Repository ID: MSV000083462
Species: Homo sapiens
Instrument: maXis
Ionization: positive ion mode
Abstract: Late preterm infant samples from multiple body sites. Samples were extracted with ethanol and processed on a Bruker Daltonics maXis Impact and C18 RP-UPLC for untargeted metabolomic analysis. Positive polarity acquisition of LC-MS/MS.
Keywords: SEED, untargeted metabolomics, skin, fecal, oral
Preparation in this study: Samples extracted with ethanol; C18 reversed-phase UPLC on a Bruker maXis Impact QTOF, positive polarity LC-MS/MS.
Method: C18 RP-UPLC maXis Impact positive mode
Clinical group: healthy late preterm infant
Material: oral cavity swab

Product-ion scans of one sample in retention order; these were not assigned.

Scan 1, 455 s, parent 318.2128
strong (>30%): 207.0580 251.0859 318.2133
medium (5-30%): 105.0366 106.0382 145.0200 149.0622 150.0670 161.0681 163.0317 181.0428 183.0810 189.0473 205.0954 225.0681 227.1109 233.0744 252.0871 275.1945 277.1017 296.1989
weak (<5%): 100.9938 119.0030 139.0546 148.0598 274.1882 278.1063 296.7007

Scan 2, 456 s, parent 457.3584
strong (>30%): 457.3587
medium (5-30%): 189.1671 207.1783 229.1630 233.1589 437.3495 455.3597
weak (<5%): 95.0877 107.0865 133.1031 135.1207 147.1192 149.1366 163.1545 175.1138 208.1825 215.1485 230.1666 231.1782 234.1617 243.1802 247.1761 248.1773 283.2116 399.3195 400.3176 419.3396 438.3522

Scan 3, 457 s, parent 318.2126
strong (>30%): 149.0626 207.0580 251.0856 277.1016 318.2127
medium (5-30%): 105.0349 106.0371 145.0210 148.0616 150.0666 151.0667 161.0690 163.0309 181.0411 183.0816 189.0448 205.0931 225.0688 227.1088 233.0739 252.0870 295.1120 296.1975 296.7014 303.1167
weak (<5%): 119.0049 234.0791 278.1076

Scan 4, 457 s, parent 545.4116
strong (>30%): 545.4126
weak (<5%): 89.0613 318.2126 487.3717 503.3409 543.3958

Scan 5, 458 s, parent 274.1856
strong (>30%): 145.0193 161.0686 163.0313 181.0419 183.0826 189.0461 207.0579 233.0758 251.0854 274.1855
medium (5-30%): 100.9933 119.0042 126.0461 135.0523 137.0147 139.0547 148.0593 164.0325 205.0429 208.0628 225.0705 249.0686 252.0872 252.1698

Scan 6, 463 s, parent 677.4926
strong (>30%): 677.4926
medium (5-30%): 337.1101 365.1424
weak (<5%): 133.0868 338.1150 366.1453 675.4615

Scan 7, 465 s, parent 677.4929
strong (>30%): 677.4932
medium (5-30%): 337.1110 365.1430
weak (<5%): 133.0876 338.1141 366.1465 675.4736

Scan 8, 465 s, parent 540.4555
strong (>30%): 89.0612 133.0879 177.1153 283.2690 340.3279
medium (5-30%): 85.1029 102.0919 123.1178 134.0907 178.1197 221.1406 283.1806 284.2698 300.2924 327.2063 328.2115 341.3298 366.3470 503.3383 523.4310 524.4297 537.3798
weak (<5%): 71.0875 99.1186 127.1508 197.2300 227.1322 285.2813

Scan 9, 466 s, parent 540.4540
strong (>30%): 89.0610 133.0878 283.2675 340.3265
medium (5-30%): 71.0862 85.1028 102.0936 123.1189 141.1648 177.1158 283.1791 284.2712 300.2949 327.2074 341.3304 523.4257
weak (<5%): 81.0695 113.1348 124.1193 178.1170 197.2294 239.1564 328.2121 342.3318 366.3412 503.3340 524.4359 537.3732

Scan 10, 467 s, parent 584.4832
strong (>30%): 89.0612 133.0874 177.1160 371.2347
medium (5-30%): 71.0860 85.1023 97.1023 134.0911 141.1669 175.0956 197.2298 221.1416 283.1837 285.2841 329.3108 372.2338 483.3787 558.0295 567.4576 568.4573 581.3593 581.4034 582.3903 584.4885
weak (<5%): 127.1482 178.1188 239.1538 327.2065

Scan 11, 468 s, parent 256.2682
strong (>30%): 256.2691
medium (5-30%): 88.0771 102.0920
weak (<5%): 100.0774 116.1074 144.1410 158.1557 161.0658 163.0320 207.0574

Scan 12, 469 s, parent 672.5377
strong (>30%): 89.0613 133.0880 177.1155 672.5383
medium (5-30%): 85.1024 99.1197 117.0934 127.1496 131.0717 134.0937 141.1664 175.1010 178.1175 197.2304 221.1410 285.2818 329.3130 337.1091 355.2886 459.2857 460.2922 655.5107 656.5118 669.4246
weak (<5%): 161.1195 241.2542 670.4554 670.4879

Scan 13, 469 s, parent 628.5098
strong (>30%): 89.0609 133.0877 177.1143
medium (5-30%): 85.1028 113.1334 127.1502 134.0901 141.1685 178.1210 197.2312 221.1406 261.1148 285.2826 329.3097 337.1099 371.2335 409.1319 415.2584 507.2104 611.4825 612.4874 625.0450 625.4172 628.5095
weak (<5%): 71.0883 109.1038 175.0990 241.2559

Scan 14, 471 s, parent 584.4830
strong (>30%): 89.0613 133.0880 177.1150 567.4572
medium (5-30%): 71.0876 85.1024 113.1331 117.0928 127.1508 134.0925 141.1666 197.2285 221.1423 285.2903 327.2057 371.2305 568.4597 584.4814
weak (<5%): 87.0421 90.0655 178.1196 195.1242 329.3099 397.2960 483.3741 558.0247 581.3788 582.4161

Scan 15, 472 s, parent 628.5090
strong (>30%): 89.0606 133.0877 177.1150
medium (5-30%): 71.0878 85.1033 87.0456 113.1346 117.0923 127.1503 131.0723 134.0904 141.1669 149.0623 155.1826 197.2302 221.1424 241.2592 285.2787 329.3099 371.2338 415.2578 611.4807 612.4837 625.0485 625.4146 626.3942 626.4285 628.5049

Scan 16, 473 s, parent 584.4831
strong (>30%): 89.0602 133.0880 177.1139
medium (5-30%): 71.0874 85.1017 125.0979 127.1489 131.0718 134.0905 141.1666 171.1055 189.1166 197.2291 221.1392 227.1316 283.1808 285.2816 371.2328 483.3720 558.0286 567.4573 568.4567 581.3845 582.3846
weak (<5%): 99.1187 155.1826 178.1173 198.2345

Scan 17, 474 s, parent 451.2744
strong (>30%): 451.2741
medium (5-30%): 89.0610 133.0884 177.1191 205.1627 229.1632 233.1576 239.1521 383.3371 395.2056 425.3493 448.3181
weak (<5%): 85.1018 95.0869 121.1030 134.0913 135.1198 145.1057 157.1048 161.1328 163.1502 187.1513 203.1829 215.1483 247.1730 435.3290 435.3710 449.3151

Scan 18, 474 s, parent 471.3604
strong (>30%): 383.3376 425.3474 453.3416 454.3459
medium (5-30%): 107.0867 109.1034 123.1189 137.1337 147.1174 159.1198 167.0007 191.1808 367.3080 384.3414 426.3481 455.3515 469.3516
weak (<5%): 95.0867 97.1034 135.1208 177.1678 229.1598 245.1943 267.0541 339.2666 393.3219 397.3516 435.3325

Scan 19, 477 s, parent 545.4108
strong (>30%): 545.4111
weak (<5%): 89.0620 117.0920 121.0651 133.0870 289.2574 333.2877 337.1095 389.2559 543.3909

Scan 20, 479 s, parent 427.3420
strong (>30%): 427.3427
medium (5-30%): 381.3205 382.3261
weak (<5%): 105.0735 107.0858 109.1032 121.1039 135.1188 137.1344 145.1031 147.1210 149.1352 159.1192 161.1358 171.1208 183.1198 185.1364 197.1370 215.0282 243.1797 259.2101 273.2259 285.2253 309.2655 311.3024 353.2854 384.3452 425.3490

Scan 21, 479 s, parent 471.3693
strong (>30%): 471.3717
medium (5-30%): 437.3484 455.3562
weak (<5%): 119.0887 121.1035 123.1170 133.1029 135.0825 135.1187 137.1358 145.1014 151.0047 159.1194 171.1189 178.9983 189.1195 191.1805 197.0116 299.2068 327.2754 369.3220 411.3327 412.3302 419.3382 427.3316 438.3507 453.3461 469.3510

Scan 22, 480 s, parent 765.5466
strong (>30%): 449.3090 765.5461
medium (5-30%): 450.3140
weak (<5%): 133.0886 177.1197 337.1098 451.3088 467.3185 762.5129 762.5742 763.4916 763.5370

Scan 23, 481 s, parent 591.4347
strong (>30%): 411.3684 412.3713 589.4362
medium (5-30%): 413.3766
weak (<5%): 81.0724 89.0601 107.0511 121.0658 133.0882 135.1189 157.1041 165.0943 177.1148 289.2565 333.2827 393.3571 403.2380 429.3790

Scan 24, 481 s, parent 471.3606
strong (>30%): 369.3194 411.3327 412.3347 437.3488
medium (5-30%): 109.1031 121.1024 123.1192 135.0849 147.1174 149.1360 161.1358 163.1116 179.0014 189.1635 191.1822 197.0110 203.1809 231.1749 339.2738 351.3057 370.3240 383.3384 393.3258 435.3344 438.3518 453.3417 455.3580 469.3546

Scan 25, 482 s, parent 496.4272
strong (>30%): 493.3360 494.3389
medium (5-30%): 89.0602 133.0872 177.1142 439.2016
weak (<5%): 85.1029 121.0656 165.0921 283.1810 315.1806 383.1371 440.1967 449.3413 477.3459 493.2393 494.5781

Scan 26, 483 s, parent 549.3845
strong (>30%): 549.3842
medium (5-30%): 546.4136
weak (<5%): 133.0870 142.0609 201.1132 215.1312 337.1097 381.1954 421.2255 545.4193 547.3701 547.4177

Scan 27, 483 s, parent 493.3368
strong (>30%): 493.3357
weak (<5%): 71.0856 85.1034 89.0609 113.0251 133.0861 133.1087 203.0206 211.0967 383.1378 437.3445 439.2014 449.3066 463.2870 484.3541 491.3359

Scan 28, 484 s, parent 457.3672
strong (>30%): 421.3524 455.3580
medium (5-30%): 422.3557 437.3471 438.3510 439.3640
weak (<5%): 95.0870 109.1032 119.0868 121.1021 123.1183 133.1031 135.1194 137.1344 147.1185 149.1337 161.1346 173.1348 175.1497 187.1511 189.1666 193.1615 215.1455 283.2115 403.3432 419.3386 423.3623 440.3674

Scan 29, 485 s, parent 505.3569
strong (>30%): 505.3571
medium (5-30%): 502.3878 503.3895
weak (<5%): 186.0891 215.0888 337.1679 377.2001 378.1953 465.3471 501.3860 502.3188 503.3430

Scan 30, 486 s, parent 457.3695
strong (>30%): 421.3521 455.3578
medium (5-30%): 175.1505 422.3554 437.3463 439.3622
weak (<5%): 95.0865 109.1014 119.0867 123.1184 133.1039 135.1180 137.1340 147.1167 149.1345 161.1352 173.1325 187.1508 189.1651 193.1607 215.1463 283.2141 403.3392 419.3363 423.3620 438.3464 440.3685 455.2784

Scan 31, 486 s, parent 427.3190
strong (>30%): 381.3213 427.3131
medium (5-30%): 201.1297 243.1769 289.1845 311.2414 325.2551 339.2716 340.2821 341.2837 382.3235 409.3190
weak (<5%): 107.0880 109.1033 123.1179 137.1343 149.1339 157.1033 159.1216 161.0985 171.1165 175.1150 187.1147 191.1818 233.1938 312.2475 383.3239 410.3161

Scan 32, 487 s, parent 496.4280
strong (>30%): 89.0611 133.0872 441.2151 493.3357 494.3385
medium (5-30%): 71.0874 85.1026 93.0701 95.0877 109.1032 121.0668 177.1141 239.1559 283.1796 285.2864 329.0910 365.2002 385.1526 411.3278 413.3429 429.3407 430.3401 439.1943 442.2224 457.3304 458.3525 479.3992 494.5683

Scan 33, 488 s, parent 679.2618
strong (>30%): 337.1099 365.1413
medium (5-30%): 338.1134 366.1450 677.4908
weak (<5%): 133.0868 215.1314 367.1479 676.4738

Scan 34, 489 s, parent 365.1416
strong (>30%): 365.1403
medium (5-30%): 105.0338 145.1032 243.1037

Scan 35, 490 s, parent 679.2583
strong (>30%): 337.1097 365.1412
medium (5-30%): 338.1143 366.1449 677.4829
weak (<5%): 133.0882 201.1167 215.1305 366.0829 367.1485 369.3091 676.4697

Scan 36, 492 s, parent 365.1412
strong (>30%): 365.1406
weak (<5%): 105.0361 163.0768 243.1034

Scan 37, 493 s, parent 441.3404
strong (>30%): 340.2869 341.2866 423.3322
medium (5-30%): 105.0355 109.1035 121.1039 123.1195 133.1026 135.0821 139.0724 149.1347 159.1195 187.1527 189.0935 189.1336 191.1843 235.1368 285.1914 323.2864 325.2573 327.2684 339.2711 342.2897 381.3184 424.3345 425.3481 438.5106 439.3322

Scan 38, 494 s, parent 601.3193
strong (>30%): 315.1012 601.3198
medium (5-30%): 179.0704 259.0385 316.1040 471.1810 499.2492 527.2451 545.2561
weak (<5%): 159.0210 177.0317 180.0737 197.0815 215.0472 260.0415 369.1131 397.1066 427.1929 443.1857 445.2031 472.1834 489.1884 500.2527 501.2629 502.2674 528.2501 546.2590 599.4194

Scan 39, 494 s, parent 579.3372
strong (>30%): 180.9921 235.0037 262.9989
medium (5-30%): 152.9973 162.9814 199.0033 216.9918 219.0079 237.0556 244.9877 264.0025 319.0623 375.1247 449.2007
weak (<5%): 134.9846 181.9956 188.9977 191.0118 236.0068 245.9918 265.0038 275.0736 281.0075 291.0654 293.1193 320.0656 337.0749 393.1354

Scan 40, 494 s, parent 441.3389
strong (>30%): 423.3310
medium (5-30%): 95.0891 107.0871 109.1020 121.1032 133.1027 135.1152 137.1359 145.1026 159.1151 171.1185 187.1139 189.1695 191.1449 199.1479 201.1271 215.1448 285.1895 299.2031 340.2797 341.2866 353.2930 381.2822 381.3226 424.3347 425.3409 439.3287 439.5166

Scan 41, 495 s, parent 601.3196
strong (>30%): 315.1013 601.3196
medium (5-30%): 179.0707 259.0379 316.1044 471.1826 499.2502 527.2454 545.2567
weak (<5%): 159.0202 177.0311 197.0820 213.0319 241.0270 260.0423 369.1125 371.1265 397.1063 427.1918 443.1870 445.2012 472.1865 489.1922 500.2529 501.2652 528.2493 546.2588 599.4207

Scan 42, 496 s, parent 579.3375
strong (>30%): 180.9922 235.0037 262.9989
medium (5-30%): 152.9966 162.9817 199.0032 216.9929 219.0083 237.0558 244.9881 264.0029 319.0625 393.1372 449.2007
weak (<5%): 145.0057 181.9960 188.9977 191.0127 236.0071 245.9929 275.0712 281.0099 291.0676 293.1195 320.0649 337.0749 347.1308 375.1258

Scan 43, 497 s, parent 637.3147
strong (>30%): 581.2502 637.3139
medium (5-30%): 147.1196 337.0283 393.0913 394.0956 469.1247 525.1874 526.1920 582.2547 583.2557
weak (<5%): 189.1642 215.1317 239.0495 260.9951 295.1126 338.0319 351.1749 411.1031 449.1520 527.1950 584.2660

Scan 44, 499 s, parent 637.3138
strong (>30%): 393.0918 525.1876 581.2502 582.2530 637.3143
medium (5-30%): 147.1188 337.0284 394.0952 469.1233 526.1907 583.2573
weak (<5%): 83.0495 148.1217 189.1665 239.0511 260.9958 283.1133 295.1130 338.0308 355.0407 395.0962 449.1567 470.1251 527.1953

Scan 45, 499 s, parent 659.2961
strong (>30%): 657.4637 659.2972
weak (<5%): 89.0603 133.0864 391.1686 393.0888 527.1911 581.2437 582.2644 583.2635 601.3189 638.3162 639.3245 656.4627 656.9247

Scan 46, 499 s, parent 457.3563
strong (>30%): 457.3559
medium (5-30%): 109.1004 135.1201 149.1358 161.1345 197.0132 199.0243 437.3460 455.3454
weak (<5%): 81.0708 95.0834 133.1050 143.0879 149.0597 169.0156 173.1369 199.1495 203.0780 215.1325 217.1631

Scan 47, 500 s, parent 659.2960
strong (>30%): 657.4619 659.2937
weak (<5%): 133.0885 337.1133 391.1620 639.3320

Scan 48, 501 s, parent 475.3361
strong (>30%): 105.0709 109.1002 123.1172 149.0590 169.0176 187.1351 257.1578 271.1748 337.1073 430.3416 437.3486 457.3293 472.3335 472.3811 473.3234

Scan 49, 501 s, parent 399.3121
strong (>30%): 399.3136
medium (5-30%): 97.0997 121.1030 311.3044 380.3194 381.3212 397.2951

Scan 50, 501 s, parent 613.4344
strong (>30%): 613.4352
medium (5-30%): 180.9925 269.1387 315.1006 561.2521 611.4205
weak (<5%): 133.0885 155.0734 166.0960 167.0719 179.0707 195.0656 259.0381 275.0373 277.2202 313.1992 317.1826 331.0965 333.1098 351.1453 389.1762 409.1430 431.1222 487.1747 543.2393 609.9125 610.4318 611.3580

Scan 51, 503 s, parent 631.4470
strong (>30%): 631.4471
medium (5-30%): 629.4661
weak (<5%): 125.0982 133.0884 149.1349 215.1359 284.2710 305.1659 319.2249 333.2117 335.2286 628.4556
